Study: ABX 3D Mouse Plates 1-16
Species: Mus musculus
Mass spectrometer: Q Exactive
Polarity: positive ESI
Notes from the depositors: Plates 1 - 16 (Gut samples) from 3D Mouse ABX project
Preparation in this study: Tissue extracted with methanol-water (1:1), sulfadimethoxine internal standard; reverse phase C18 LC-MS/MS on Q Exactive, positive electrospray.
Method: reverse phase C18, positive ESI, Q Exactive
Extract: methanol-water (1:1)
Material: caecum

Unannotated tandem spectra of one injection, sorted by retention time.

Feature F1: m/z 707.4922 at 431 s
707.4924 / 100
184.0737 / 16
142.8926 / 2
89.1015 / 2
86.0966 / 2

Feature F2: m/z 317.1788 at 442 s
317.1782 / 100
283.1330 / 2
231.2380 / 3
222.9530 / 2
206.0100 / 3
80.0102 / 2
56.9652 / 5

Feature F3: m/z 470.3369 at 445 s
470.3373 / 100
456.1490 / 1
394.3522 / 1
322.2791 / 1
321.2766 / 48
258.0644 / 1
213.0886 / 2
155.0101 / 6
98.9843 / 2

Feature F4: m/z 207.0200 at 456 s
202.9399 / 3
184.0018 / 12
165.9912 / 7
156.9910 / 4
133.9749 / 42
116.9725 / 6
115.9643 / 100

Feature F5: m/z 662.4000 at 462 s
360.1710 / 9
359.1679 / 100
358.1598 / 31
341.7886 / 9
239.0367 / 8
183.9823 / 11
165.9709 / 10
152.0369 / 7
144.9575 / 7
141.9791 / 7
90.9478 / 8
72.9375 / 7
59.8993 / 5
55.9350 / 15

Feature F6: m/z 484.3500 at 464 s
484.3532 / 100
349.2120 / 4
321.2777 / 46
248.9597 / 3
184.0732 / 6
151.8576 / 3
129.9922 / 3
115.0369 / 4
72.9546 / 3

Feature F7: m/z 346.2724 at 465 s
346.2736 / 100
268.2396 / 6
263.1945 / 6
189.1861 / 6
78.9543 / 5

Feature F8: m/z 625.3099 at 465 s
625.3115 / 18
464.2217 / 5
463.2203 / 67
347.1695 / 4
331.1728 / 4
317.2532 / 3
270.0187 / 2
269.0164 / 100
167.9524 / 2
124.9374 / 5
113.9913 / 2
105.0793 / 2
104.1072 / 3

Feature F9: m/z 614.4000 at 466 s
335.1642 / 13
334.1594 / 100
332.1432 / 14
295.0992 / 9
291.1041 / 7
278.0951 / 12
277.0890 / 15
275.0738 / 13
255.0667 / 6
165.9717 / 7
113.9762 / 3
90.9479 / 6
72.9375 / 3
55.9349 / 7

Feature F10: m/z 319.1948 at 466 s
319.1949 / 100
295.2252 / 3
137.8352 / 3
72.8916 / 3
56.9653 / 18
56.0197 / 2

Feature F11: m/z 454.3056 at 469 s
454.3056 / 100
422.2104 / 4
421.2110 / 9
319.2603 / 15
165.0910 / 4
158.0340 / 10
156.9636 / 10
124.9374 / 4
115.0367 / 3
89.0595 / 2
62.9821 / 7

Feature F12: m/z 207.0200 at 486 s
184.0019 / 14
165.9908 / 5
165.1138 / 3
156.9908 / 4
133.9749 / 51
116.9724 / 5
115.9643 / 100
113.9638 / 3

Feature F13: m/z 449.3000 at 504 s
238.8537 / 7
184.0729 / 7
183.0422 / 100
172.9132 / 7
155.0106 / 90
98.9844 / 44
85.0454 / 6
57.0052 / 5

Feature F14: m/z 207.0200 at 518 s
184.0022 / 13
165.9914 / 7
156.9907 / 5
133.9749 / 49
131.9746 / 3
116.9721 / 6
115.9643 / 100
113.9640 / 5

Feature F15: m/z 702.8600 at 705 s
432.1512 / 6
362.9283 / 11
226.9515 / 100
184.0736 / 23
158.9642 / 69
90.9767 / 66
82.0076 / 6
59.0497 / 5

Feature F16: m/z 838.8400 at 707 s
430.9140 / 12
362.9269 / 19
294.9385 / 5
226.9518 / 100
158.9643 / 50
90.9767 / 41

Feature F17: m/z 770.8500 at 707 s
430.9147 / 6
362.9269 / 15
294.9385 / 4
226.9518 / 100
158.9643 / 58
90.9767 / 49

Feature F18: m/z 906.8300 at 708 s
430.9142 / 13
362.9269 / 19
294.9382 / 3
227.9553 / 2
226.9518 / 100
158.9643 / 48
90.9767 / 42

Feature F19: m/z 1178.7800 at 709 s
809.3537 / 2
563.4738 / 2
430.9140 / 14
362.9279 / 15
226.9519 / 100
158.9642 / 30
146.8413 / 2
90.9768 / 28

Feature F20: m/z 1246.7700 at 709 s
870.8398 / 9
545.6573 / 6
450.5009 / 7
362.9290 / 6
226.9517 / 100
178.8645 / 6
158.9647 / 27
90.9768 / 39
90.9717 / 6

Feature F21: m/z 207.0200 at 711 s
184.0018 / 12
165.9911 / 7
156.9909 / 5
133.9748 / 45
116.9722 / 7
115.9642 / 100
